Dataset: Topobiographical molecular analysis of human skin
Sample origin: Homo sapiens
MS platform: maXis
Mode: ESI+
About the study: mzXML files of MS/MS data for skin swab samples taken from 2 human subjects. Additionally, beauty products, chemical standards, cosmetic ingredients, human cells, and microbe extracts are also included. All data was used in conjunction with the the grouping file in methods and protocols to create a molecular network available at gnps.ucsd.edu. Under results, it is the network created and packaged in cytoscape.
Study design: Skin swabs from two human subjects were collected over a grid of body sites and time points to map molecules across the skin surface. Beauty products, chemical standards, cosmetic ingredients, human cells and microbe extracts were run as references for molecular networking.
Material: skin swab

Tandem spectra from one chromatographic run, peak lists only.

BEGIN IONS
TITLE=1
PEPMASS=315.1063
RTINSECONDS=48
105.0329 383
149.0577 999
150.0617 322
157.0830 50
158.9036 53
177.0900 246
178.0951 71
183.1117 50
217.0384 55
219.1289 50
253.9450 50
307.9408 58
313.1625 103
315.1042 55
END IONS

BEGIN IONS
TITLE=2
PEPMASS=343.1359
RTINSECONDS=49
105.0323 395
106.0348 43
107.0370 45
132.8632 55
163.0740 999
164.0772 135
170.0134 43
229.0743 45
245.0611 43
265.0190 41
287.0467 45
327.0703 32
340.3647 41
341.2633 41
END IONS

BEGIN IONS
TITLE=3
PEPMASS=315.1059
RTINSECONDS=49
100.0722 76
105.0318 628
106.0324 80
121.0956 80
123.1145 76
149.0574 999
150.0605 243
157.0819 90
177.0899 343
178.9974 69
208.9492 76
259.2123 76
272.2595 73
310.8960 80
END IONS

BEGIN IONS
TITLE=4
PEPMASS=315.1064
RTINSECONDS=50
105.0320 209
106.0335 91
107.9006 46
112.9880 53
123.0386 46
148.0629 46
149.0579 999
149.1365 51
150.0617 196
177.0890 325
178.0903 55
209.0786 44
281.1723 46
313.1648 55
END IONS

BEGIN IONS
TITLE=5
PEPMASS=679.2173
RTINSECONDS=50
149.0588 45
150.0606 41
291.1608 39
337.1043 469
337.1812 49
338.1054 181
357.8299 41
362.1264 39
365.1335 999
366.1346 238
367.1398 55
509.5631 41
551.9550 45
589.5348 41
END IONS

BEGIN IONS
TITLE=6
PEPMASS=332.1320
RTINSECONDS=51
105.0321 247
106.0377 21
135.9680 26
138.0111 22
139.0407 21
143.1070 29
149.0579 999
150.0608 117
157.0819 22
223.1231 22
236.0788 22
260.9888 22
279.9768 21
313.0733 22
END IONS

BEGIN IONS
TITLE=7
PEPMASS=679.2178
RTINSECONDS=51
106.0356 48
199.0622 35
216.9214 45
250.0725 35
317.1248 35
337.1027 593
338.1018 127
339.1069 73
361.2605 37
365.1335 999
366.1368 186
367.1300 41
368.1402 37
452.9742 37
END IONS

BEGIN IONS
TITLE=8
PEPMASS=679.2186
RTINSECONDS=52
171.2001 72
261.0978 60
333.8271 63
337.1018 512
338.1019 227
359.2339 60
365.1339 999
366.1353 452
367.1405 96
369.3694 60
445.6790 60
514.9942 81
553.2400 78
598.1487 60
END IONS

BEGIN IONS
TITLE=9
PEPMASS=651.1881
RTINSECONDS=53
115.0045 48
149.0612 58
151.1169 48
179.0692 60
276.0319 60
299.0500 50
299.9652 50
337.1033 999
338.1056 303
339.1049 143
351.1257 55
352.0428 58
365.1212 85
531.5711 55
END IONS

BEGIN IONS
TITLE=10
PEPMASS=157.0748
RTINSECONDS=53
95.0803 927
105.0307 523
110.0591 476
111.0409 594
114.0513 714
118.0131 642
132.0418 452
135.9453 428
141.9581 476
144.0217 999
146.0761 523
147.0750 618
155.0279 500
END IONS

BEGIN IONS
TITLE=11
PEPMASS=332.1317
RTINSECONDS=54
79.8783 77
105.0325 332
106.0344 51
108.9979 40
132.0760 38
149.0578 999
150.0600 224
153.0243 38
192.0644 49
217.0413 40
273.0539 53
295.1834 43
315.1112 41
330.1597 45
END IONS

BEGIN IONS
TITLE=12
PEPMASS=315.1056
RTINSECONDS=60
104.8637 59
105.0322 315
105.0532 55
106.0341 81
134.0530 57
149.0580 999
150.0611 77
177.0895 315
181.0889 111
203.0200 61
205.1957 55
241.1584 57
294.0924 59
313.1578 61
END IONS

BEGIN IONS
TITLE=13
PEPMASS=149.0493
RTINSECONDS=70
103.0555 333
105.0310 999
106.0327 494
113.0589 160
123.0395 296
126.0436 345
128.0165 247
131.9973 222
139.0524 370
END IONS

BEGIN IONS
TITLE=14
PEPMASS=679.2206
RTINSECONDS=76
167.0664 41
226.0907 59
245.0175 43
335.2162 43
337.1021 486
338.1067 163
365.1331 999
366.1367 320
383.1404 41
543.6301 41
567.0124 43
568.6137 45
651.5671 45
659.5234 41
END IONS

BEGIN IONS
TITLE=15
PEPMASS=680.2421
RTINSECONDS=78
257.0626 62
299.1842 65
337.1021 640
338.1132 140
339.2360 65
344.1495 65
365.1338 999
366.1364 247
367.1380 138
368.1288 60
411.8982 60
528.0521 68
545.5929 60
585.5252 65
END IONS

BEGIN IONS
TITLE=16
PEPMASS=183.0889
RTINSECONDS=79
97.9672 999
98.9695 117
113.9624 541
123.0427 117
137.0296 132
137.0952 127
137.9621 141
141.9586 609
142.0103 127
159.0666 122
159.9684 258
166.0933 141
167.1073 200
181.0818 136
END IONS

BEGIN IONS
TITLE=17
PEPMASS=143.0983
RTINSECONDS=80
97.0969 153
102.9688 112
104.0287 93
105.0667 130
107.0834 437
109.0374 288
116.9658 102
118.0450 167
122.0646 125
125.0945 999
126.0973 107
127.0031 98
127.0503 112
141.1077 204
END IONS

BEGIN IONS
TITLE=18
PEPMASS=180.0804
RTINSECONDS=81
100.9333 324
118.9459 310
119.0174 380
125.0988 295
141.9572 732
143.1043 999
146.9329 310
158.0553 394
159.9662 310
160.9560 352
161.0739 310
162.0760 324
171.0820 704
172.0845 394
END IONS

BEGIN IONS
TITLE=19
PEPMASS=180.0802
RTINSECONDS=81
108.9933 462
125.0957 869
138.0317 462
139.9660 425
140.9603 444
143.1053 999
147.0413 500
159.9655 518
165.0908 444
171.0820 980
172.0863 500
173.0443 425
173.1149 425
178.0977 536
END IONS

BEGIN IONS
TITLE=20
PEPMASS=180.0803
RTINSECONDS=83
123.0749 442
127.0501 410
141.9577 639
143.1023 704
144.0599 377
144.1100 377
146.0569 344
159.0792 360
159.9684 999
162.0038 360
170.0601 410
171.0838 786
172.0597 410
178.0968 344
END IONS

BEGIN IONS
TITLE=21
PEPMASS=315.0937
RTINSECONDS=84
105.0326 395
106.0362 55
117.0690 50
149.0580 999
150.0591 216
157.0794 74
177.0371 72
177.0883 242
183.0983 69
254.9155 55
267.0425 62
271.2534 60
292.0571 57
313.1581 67
END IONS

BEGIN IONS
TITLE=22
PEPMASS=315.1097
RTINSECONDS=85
89.9897 58
92.0559 55
105.0323 456
106.0365 94
111.0835 55
145.1069 72
149.0582 999
150.0581 72
177.0872 159
183.0988 77
222.9864 53
226.0369 53
273.0474 67
313.1552 96
END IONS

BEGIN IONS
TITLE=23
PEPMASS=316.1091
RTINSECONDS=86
105.0320 323
106.0365 62
132.9801 58
149.0577 999
150.0605 156
151.0656 45
177.0889 274
183.0985 47
200.0086 47
249.0454 49
259.0907 42
273.0375 45
297.1209 65
301.0164 51
END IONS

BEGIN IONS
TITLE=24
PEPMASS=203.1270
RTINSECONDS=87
107.0802 362
112.0768 568
135.0839 534
140.1071 431
147.1209 344
151.0730 344
163.9386 448
165.0266 413
165.0899 534
167.0748 431
177.9775 379
188.1282 534
193.0687 362
201.1046 999
END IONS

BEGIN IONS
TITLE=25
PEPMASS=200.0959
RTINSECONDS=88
91.0490 188
94.0626 324
107.0460 999
107.9457 188
108.1031 196
122.9492 196
140.0459 248
146.9574 205
157.9453 188
167.1044 248
171.0623 230
177.9774 299
180.0603 213
181.0809 273
END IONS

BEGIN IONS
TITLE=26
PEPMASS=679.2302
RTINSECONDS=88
163.0684 55
233.0036 48
301.9590 63
337.1017 408
337.1606 48
338.1054 183
349.1579 48
365.1313 999
366.1362 229
367.1427 104
513.0833 60
565.4089 51
568.9506 58
638.5248 53
END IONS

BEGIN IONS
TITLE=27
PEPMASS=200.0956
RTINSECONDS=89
107.0475 999
108.0535 321
115.9775 296
125.0524 271
137.1273 271
137.9614 271
157.0171 321
157.0470 370
158.9563 740
167.0710 641
180.0603 321
182.0948 284
182.9800 308
198.1040 284
END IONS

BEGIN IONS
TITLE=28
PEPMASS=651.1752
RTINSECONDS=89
105.0348 81
183.0958 56
197.0226 70
215.0251 61
280.0433 61
316.1801 59
337.1033 999
338.1062 327
365.1325 89
407.6523 61
491.1214 73
556.1340 64
583.0214 61
609.3161 120
END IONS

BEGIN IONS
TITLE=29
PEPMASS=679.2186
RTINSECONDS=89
105.0338 50
220.9367 44
337.1021 600
338.1021 191
339.1116 44
340.1117 44
365.1313 999
365.2162 42
366.1365 257
368.1364 44
401.0638 46
480.5647 48
601.1138 50
607.9869 56
END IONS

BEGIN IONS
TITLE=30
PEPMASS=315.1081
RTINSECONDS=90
105.0321 474
106.0374 44
124.0473 38
149.0578 999
150.0608 200
157.0869 62
177.0869 144
197.0701 38
226.0998 46
248.1271 54
270.0139 50
274.0603 44
295.0582 42
313.1629 114
END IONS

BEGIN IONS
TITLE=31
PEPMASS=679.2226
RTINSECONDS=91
106.0295 46
240.0914 46
331.2134 50
337.1016 700
338.1054 82
339.1133 43
364.1344 43
365.1341 999
366.1377 366
367.1362 69
379.0189 46
381.0575 43
517.1174 43
535.0287 43
END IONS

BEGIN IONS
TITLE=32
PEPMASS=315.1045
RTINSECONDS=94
105.0309 297
141.0906 49
149.0571 999
150.0619 156
151.0608 45
157.0919 43
159.0968 49
163.0684 51
177.0915 111
181.0782 43
194.0009 45
203.1362 51
223.0578 45
313.1612 47
END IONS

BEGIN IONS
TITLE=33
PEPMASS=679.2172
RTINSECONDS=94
105.0349 51
160.9882 56
197.1175 54
215.0193 51
237.0115 64
310.8716 51
337.1021 675
338.1032 126
339.1446 56
365.1335 999
366.1391 399
383.0916 51
384.0965 51
395.0506 56
END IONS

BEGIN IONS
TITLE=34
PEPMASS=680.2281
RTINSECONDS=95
180.0817 43
189.0593 43
229.0992 43
263.9974 49
268.9891 43
337.1011 478
338.0998 140
365.1335 999
366.1346 282
368.1366 43
380.9412 57
411.0758 45
436.0865 45
576.1008 43
END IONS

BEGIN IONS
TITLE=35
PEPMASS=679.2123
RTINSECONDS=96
181.0489 36
281.0459 35
337.1023 492
338.1022 173
365.1335 999
366.1380 137
367.1386 71
383.0864 59
415.0358 47
483.3149 35
512.4940 38
574.5798 43
629.5344 35
661.5375 35
END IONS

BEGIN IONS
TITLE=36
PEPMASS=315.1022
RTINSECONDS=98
105.0312 344
106.0342 53
149.0583 999
149.1064 57
150.0613 201
157.0869 45
177.0870 166
178.0677 59
181.0568 47
212.0965 53
222.0967 61
225.0487 51
273.8661 45
313.1619 130
END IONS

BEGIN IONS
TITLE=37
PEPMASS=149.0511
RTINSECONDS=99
95.0435 116
98.9694 131
105.0315 999
106.0335 95
109.0643 110
113.0978 95
126.0459 146
128.9508 95
133.0626 126
140.0388 136
END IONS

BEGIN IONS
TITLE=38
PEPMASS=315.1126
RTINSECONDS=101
105.0318 286
106.0332 82
148.9884 66
149.0580 999
149.1001 49
150.0630 166
157.0769 53
169.0478 47
177.0905 199
235.1724 49
257.2380 58
263.0871 49
303.0517 66
313.1622 129
END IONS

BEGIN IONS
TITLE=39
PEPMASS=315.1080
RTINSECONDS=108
95.0474 35
105.0317 255
106.0359 35
132.0966 38
149.0578 999
150.0615 110
151.0656 45
177.0892 70
252.1707 53
265.1873 37
273.0674 38
281.2122 37
291.0487 35
313.1564 54
END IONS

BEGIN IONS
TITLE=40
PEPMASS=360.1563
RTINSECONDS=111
105.0327 243
106.0344 61
131.0522 54
133.0948 51
135.0793 44
163.0738 999
164.0754 140
177.0874 49
214.9202 56
221.1112 54
299.0468 47
317.1992 54
331.1338 54
END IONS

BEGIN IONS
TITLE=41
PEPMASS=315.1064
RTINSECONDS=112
105.0313 420
149.0579 999
150.0602 213
151.0388 78
177.0918 129
178.0863 81
214.1380 101
215.1768 64
216.1549 64
224.0150 70
252.1646 64
266.9647 62
313.1569 101
313.2388 73
END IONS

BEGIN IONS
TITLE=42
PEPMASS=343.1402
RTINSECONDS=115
105.0319 350
106.0356 45
135.1116 44
163.0737 999
163.1028 44
164.0766 170
166.9964 42
183.0311 45
216.1256 47
249.9907 55
283.1092 45
327.0629 42
340.3501 45
341.2089 83
END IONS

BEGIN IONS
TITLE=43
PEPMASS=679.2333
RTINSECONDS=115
171.0831 44
266.9191 54
288.0986 42
330.1286 46
337.0996 450
338.1108 64
365.1335 999
366.1360 188
429.0566 42
528.8794 46
532.5527 44
569.9800 42
582.5079 46
589.0955 42
END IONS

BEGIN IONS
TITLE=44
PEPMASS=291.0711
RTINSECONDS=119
115.0533 51
123.0419 428
124.0448 58
139.0371 999
140.0406 101
147.0419 162
148.0450 47
163.0372 34
165.0520 351
166.0560 44
169.0468 43
181.0464 36
207.0622 174
249.0714 49
END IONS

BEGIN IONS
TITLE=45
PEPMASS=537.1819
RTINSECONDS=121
151.0368 61
154.9983 69
165.0573 56
189.0484 61
268.1061 64
283.0257 69
291.0822 96
303.0828 139
329.7568 80
337.1010 999
338.1066 280
339.1024 59
360.0864 61
437.0044 69
END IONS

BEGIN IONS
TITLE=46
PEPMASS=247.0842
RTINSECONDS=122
105.0348 622
123.0826 533
135.0792 422
139.1133 533
147.1112 422
154.0911 422
158.9738 555
162.9667 444
174.9613 999
181.1289 577
185.9556 466
203.0341 599
229.0827 533
230.0792 444
END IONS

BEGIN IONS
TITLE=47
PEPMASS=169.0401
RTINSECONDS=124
93.0301 68
109.0264 153
110.0336 41
111.0080 48
111.0432 55
112.0116 34
125.0584 196
126.0297 265
139.0363 46
141.0531 999
142.0555 93
151.0397 36
151.0731 35
154.0227 38
END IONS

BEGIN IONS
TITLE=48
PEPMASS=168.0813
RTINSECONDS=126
111.0039 53
112.0456 59
117.0892 199
121.0514 57
123.0542 32
126.0310 49
131.1058 169
132.1077 42
141.0548 47
142.0554 49
147.0308 70
149.0880 30
149.1156 999
150.1190 178
END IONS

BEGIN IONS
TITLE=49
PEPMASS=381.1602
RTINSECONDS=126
147.0317 109
172.1015 94
193.0484 90
198.0258 94
223.0918 109
233.0676 999
234.0853 90
235.0802 101
251.0781 347
259.0877 90
274.1361 98
335.1744 121
361.1360 144
379.1334 242
END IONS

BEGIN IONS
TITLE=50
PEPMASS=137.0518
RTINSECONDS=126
93.0366 170
94.0396 592
103.0400 170
112.0455 178
119.0392 200
121.0349 163
121.0507 392
122.0342 999
123.0370 296
125.0458 200
END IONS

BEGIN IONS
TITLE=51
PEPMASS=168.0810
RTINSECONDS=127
89.9616 80
103.0395 86
105.0329 118
117.0903 359
118.1018 77
131.1037 141
135.0655 90
141.0595 90
148.0723 86
149.1144 999
150.1191 224
152.0357 83
152.1037 80
154.9934 86
END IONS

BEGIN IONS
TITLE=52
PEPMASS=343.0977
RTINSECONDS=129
105.0318 539
123.0066 55
129.0209 51
137.0576 68
163.0742 999
164.0774 144
168.0920 55
171.0947 80
185.0780 116
200.1550 59
235.0690 68
246.0615 57
251.0830 55
327.0780 55
END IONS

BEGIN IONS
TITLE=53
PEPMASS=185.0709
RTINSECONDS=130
95.0098 54
97.9655 31
110.0341 88
123.0431 32
125.0582 285
126.0613 34
127.0357 28
139.0361 48
141.9575 24
153.0530 999
154.0600 455
155.0296 28
155.0626 68
170.0556 24
END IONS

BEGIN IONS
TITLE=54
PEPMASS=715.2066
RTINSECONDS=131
114.9811 69
153.0515 130
185.0789 184
196.0332 66
205.0962 86
224.0120 66
254.0561 69
348.1405 75
353.1856 66
355.0637 109
365.1320 81
366.1335 184
369.1118 999
370.1171 297
END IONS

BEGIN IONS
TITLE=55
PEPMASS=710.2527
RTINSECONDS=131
110.0362 59
153.0520 112
185.0780 291
219.0202 61
239.0575 59
285.0697 59
337.0988 81
347.1320 186
359.1100 64
365.1330 999
366.1368 445
367.1406 95
369.1109 134
395.1269 122
END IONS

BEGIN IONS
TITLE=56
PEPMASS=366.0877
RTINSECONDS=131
125.0591 295
171.0984 273
185.0777 999
201.0871 284
208.9954 238
215.0223 284
227.0305 306
271.0473 295
280.1033 295
294.0005 284
316.0566 250
347.1591 386
363.2625 261
364.1801 273
END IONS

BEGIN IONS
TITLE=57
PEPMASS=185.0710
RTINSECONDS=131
109.0956 70
110.0353 134
125.0579 279
127.0367 80
141.0885 128
141.9558 54
153.0525 999
154.0589 277
155.0628 68
155.1044 62
159.9720 52
170.0547 88
183.0969 52
183.1326 76
END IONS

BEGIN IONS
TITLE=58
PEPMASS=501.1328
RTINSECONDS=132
146.8847 541
181.0435 520
185.0784 687
187.0798 999
189.1277 541
234.0792 541
279.0927 458
281.0991 541
283.1495 749
285.1625 541
323.1223 520
338.1019 458
369.0335 458
498.1465 687
END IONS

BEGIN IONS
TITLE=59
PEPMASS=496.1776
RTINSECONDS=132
98.9735 65
125.0619 140
140.0436 68
151.0779 70
153.0487 150
154.0616 95
185.0784 999
186.0807 88
226.0699 70
301.0597 68
316.0354 70
337.0952 65
347.1335 113
407.7408 73
END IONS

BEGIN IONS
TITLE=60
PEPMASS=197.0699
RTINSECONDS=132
105.0336 118
107.0659 58
108.0179 118
114.9406 60
125.0570 287
135.0793 60
148.0533 68
149.1317 68
151.0366 999
151.0775 63
152.0403 200
163.1065 58
169.0556 74
179.0680 794
END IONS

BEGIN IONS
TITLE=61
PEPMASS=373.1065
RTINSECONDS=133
149.0591 999
168.0691 500
171.0962 522
181.0569 500
194.0702 500
195.0991 727
221.2444 613
256.1201 500
258.0999 545
272.1122 477
280.0468 477
303.1250 477
371.2368 522
371.3594 500
END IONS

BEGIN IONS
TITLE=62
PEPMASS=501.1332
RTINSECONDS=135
98.9723 95
122.0844 81
154.0551 107
170.0585 95
173.0376 95
185.0790 251
211.0497 81
229.0932 84
283.1051 92
319.1134 156
351.0938 170
453.1284 130
498.1486 999
499.1483 398
END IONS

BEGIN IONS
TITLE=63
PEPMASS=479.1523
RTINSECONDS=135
133.0486 142
167.0680 144
182.0551 286
185.0787 566
194.0551 241
197.0781 259
209.0789 888
227.0891 899
251.0887 289
263.0880 285
281.0992 999
299.1106 274
311.1102 285
317.1226 186
END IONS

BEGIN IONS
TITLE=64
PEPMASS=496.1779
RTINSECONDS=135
133.0474 131
153.0548 254
154.0596 110
170.0563 99
185.0791 999
194.0566 83
197.0783 83
209.0803 218
210.0832 78
227.0891 245
281.0999 304
299.1087 192
317.1196 241
347.1264 81
END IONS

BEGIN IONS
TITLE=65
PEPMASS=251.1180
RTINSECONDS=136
101.0019 60
101.0399 61
103.0208 177
121.0295 64
133.0835 257
145.0667 447
146.0677 69
147.0449 766
148.0465 71
189.0909 226
191.0707 541
233.1175 999
234.1182 187
235.1211 82
END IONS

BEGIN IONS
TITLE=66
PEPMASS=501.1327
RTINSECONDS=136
121.0629 519
128.9870 539
160.9882 440
225.9893 459
229.0631 539
239.0555 459
260.1577 459
297.1349 459
299.0572 479
332.0933 479
375.0774 500
386.1382 459
498.1396 819
498.6520 999
END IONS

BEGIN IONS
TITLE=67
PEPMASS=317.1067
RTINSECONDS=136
105.0317 268
149.0577 999
150.0606 185
152.0521 81
167.0673 79
177.0504 108
177.0896 93
194.0539 144
197.0806 103
209.0799 115
227.0896 81
253.1044 98
263.0927 98
297.0081 84
END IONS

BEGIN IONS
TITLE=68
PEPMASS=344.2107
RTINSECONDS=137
105.0311 86
133.0842 435
163.0737 211
164.0772 70
177.1105 244
195.1189 32
221.1337 76
239.1441 96
247.1291 22
265.1651 23
283.1717 72
327.1990 999
328.2027 151
329.2079 45
END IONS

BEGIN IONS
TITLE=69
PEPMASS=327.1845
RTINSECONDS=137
131.0650 61
133.0848 999
134.0882 106
140.8282 69
171.0780 61
177.1101 496
180.1030 66
195.1172 110
221.1357 64
239.1487 118
283.1728 118
285.2788 130
303.2852 88
325.1609 76
END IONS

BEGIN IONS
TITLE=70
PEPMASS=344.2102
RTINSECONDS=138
105.0317 284
133.0847 253
163.0736 999
164.0766 126
177.1074 210
221.1336 55
222.1560 53
239.1477 86
256.1359 45
283.1685 46
285.0260 45
327.2000 432
328.2009 89
329.2016 63
END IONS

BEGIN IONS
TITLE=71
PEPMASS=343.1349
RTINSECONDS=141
79.0189 42
105.0320 420
106.0362 40
163.0736 999
164.0741 166
165.0745 64
195.0991 39
199.0231 39
205.1190 40
216.0878 44
221.1350 40
241.0736 37
259.9013 45
323.1527 39
END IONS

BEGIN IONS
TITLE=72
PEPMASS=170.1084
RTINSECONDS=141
99.0427 22
109.0603 30
112.0742 27
124.1098 47
127.0993 33
128.1045 117
132.0076 20
133.0284 22
134.0977 44
143.9894 23
147.0438 21
151.0145 22
152.1056 999
153.1096 109
END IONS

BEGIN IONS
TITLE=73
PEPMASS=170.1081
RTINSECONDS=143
94.0738 70
95.0688 61
107.0832 52
110.0561 102
110.0923 61
123.0773 61
124.1100 104
127.0928 134
134.0951 82
136.0841 54
147.0631 59
152.0399 57
152.1049 999
153.1089 125
END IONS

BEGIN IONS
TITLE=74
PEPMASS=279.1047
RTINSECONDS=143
105.0675 631
120.0815 578
147.0655 631
147.1138 973
165.0522 605
190.9256 710
197.1400 657
200.0538 578
201.0730 762
209.1507 605
241.0143 894
251.1176 683
259.0207 999
268.0476 605
END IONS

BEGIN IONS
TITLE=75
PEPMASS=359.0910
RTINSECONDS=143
105.0316 433
106.0362 151
149.0614 71
163.0732 999
164.0762 111
208.0928 68
208.2144 68
234.0854 68
243.0580 68
295.0481 140
297.0459 80
339.2289 74
340.1780 88
357.1941 71
END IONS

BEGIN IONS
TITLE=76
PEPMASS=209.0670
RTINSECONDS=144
105.0317 594
119.0853 386
121.1027 349
123.0787 990
139.0737 377
149.0565 631
149.0953 999
153.0528 377
162.1330 349
165.1270 556
177.0533 358
189.1226 518
207.0972 518
207.1389 735
END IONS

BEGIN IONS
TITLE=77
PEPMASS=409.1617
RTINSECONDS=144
99.0467 305
106.0259 755
109.0285 268
124.0376 743
137.0613 463
142.0744 292
148.0606 317
149.0298 329
250.0681 999
251.0455 500
268.0791 719
269.0851 402
274.0803 280
278.1636 390
END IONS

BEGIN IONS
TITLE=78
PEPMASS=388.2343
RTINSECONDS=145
133.0840 294
149.0953 32
175.0971 30
177.1093 271
195.1204 26
207.1376 73
210.1583 25
221.1366 91
265.1637 38
283.1740 57
327.1997 77
371.2256 999
372.2304 218
373.2310 33
END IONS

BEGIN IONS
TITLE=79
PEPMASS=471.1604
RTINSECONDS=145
127.0727 381
155.0355 444
155.0925 396
165.0523 349
209.0764 999
211.0960 365
237.0790 428
243.0845 603
300.9961 365
306.1053 428
335.1074 365
454.3764 381
462.0880 365
469.1903 492
END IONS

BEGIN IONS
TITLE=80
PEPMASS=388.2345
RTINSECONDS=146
105.0329 77
133.0832 608
134.0846 77
177.1102 410
178.1152 161
207.0662 69
221.1372 69
239.1488 84
283.1659 79
333.1018 69
351.1071 88
371.2250 999
372.2299 219
373.2292 92
END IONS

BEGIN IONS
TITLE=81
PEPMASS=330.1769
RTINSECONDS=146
103.0198 92
105.0306 83
133.0830 79
145.0669 131
147.0455 140
149.0572 314
150.0636 54
189.0918 999
190.0936 107
235.0980 60
277.1450 832
278.1460 262
295.1549 242
296.1570 58
END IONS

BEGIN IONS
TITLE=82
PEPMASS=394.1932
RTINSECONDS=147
104.0612 247
105.0369 317
135.1164 270
177.0885 846
208.1025 306
214.8825 270
223.0936 270
244.1162 259
247.8924 294
275.1939 270
282.1569 259
333.0967 999
351.1100 259
377.2021 259
END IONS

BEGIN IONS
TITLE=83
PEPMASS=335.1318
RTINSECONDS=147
105.0308 278
138.0276 257
149.0598 793
150.0620 999
153.0910 278
193.0578 257
230.9960 247
233.0766 309
247.9488 278
250.0747 402
253.1823 247
260.0648 278
300.1103 288
317.1389 876
END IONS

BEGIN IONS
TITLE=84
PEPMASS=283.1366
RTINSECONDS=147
105.0329 242
137.0925 252
168.1522 232
168.9937 252
183.0366 242
188.9309 272
199.1101 272
210.0788 242
227.0725 242
247.2344 232
260.0872 232
265.1422 999
281.0971 343
281.1367 585
END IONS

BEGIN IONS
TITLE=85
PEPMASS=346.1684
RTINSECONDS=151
107.0471 999
108.0496 175
145.0488 148
149.0943 655
150.0971 212
163.0729 167
184.0561 160
193.0605 499
215.1029 108
244.0770 115
257.1135 88
265.0843 110
275.1249 101
327.1197 97
END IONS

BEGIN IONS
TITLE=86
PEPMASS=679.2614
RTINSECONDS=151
142.9954 38
160.9908 26
184.0568 30
269.1165 27
323.0814 27
337.1011 308
338.1065 74
348.1279 36
351.1389 999
352.1419 181
365.1336 515
366.1372 181
512.2084 77
512.7160 27
END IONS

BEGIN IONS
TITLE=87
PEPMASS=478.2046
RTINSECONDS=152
107.0467 658
115.0366 566
133.0484 999
149.0577 303
149.0949 749
150.0747 424
191.1042 266
209.1137 379
233.1152 281
250.0745 613
275.1284 411
277.0864 291
295.0993 452
329.1564 322
END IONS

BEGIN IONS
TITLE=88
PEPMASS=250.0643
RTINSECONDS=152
107.0481 651
110.9711 295
115.0388 188
143.0027 248
154.0494 181
170.9913 221
184.0560 966
185.0413 181
193.0603 999
194.0509 194
201.0053 215
205.1219 309
214.0753 181
219.0180 302
END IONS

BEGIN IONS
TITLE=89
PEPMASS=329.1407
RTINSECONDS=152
107.0471 999
115.0523 264
131.0469 129
144.0531 179
149.0580 634
149.0928 585
163.0570 124
173.0564 463
203.0664 220
215.0675 181
215.1038 246
233.0783 393
250.0756 158
275.1276 217
END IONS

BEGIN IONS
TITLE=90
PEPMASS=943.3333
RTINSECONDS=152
107.0463 48
184.0537 57
367.1054 71
385.1157 76
478.2260 92
479.2270 75
480.1747 51
480.6651 44
483.1808 999
484.1833 305
485.1830 73
710.2731 130
710.7747 68
718.2621 47
END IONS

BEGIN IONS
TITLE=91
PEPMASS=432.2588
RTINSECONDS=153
133.0845 293
134.0866 39
177.1094 337
178.1104 24
221.1370 122
239.1436 28
265.1614 48
283.1768 31
327.1977 40
371.2232 59
397.2408 22
415.2518 999
416.2550 206
417.2560 44
END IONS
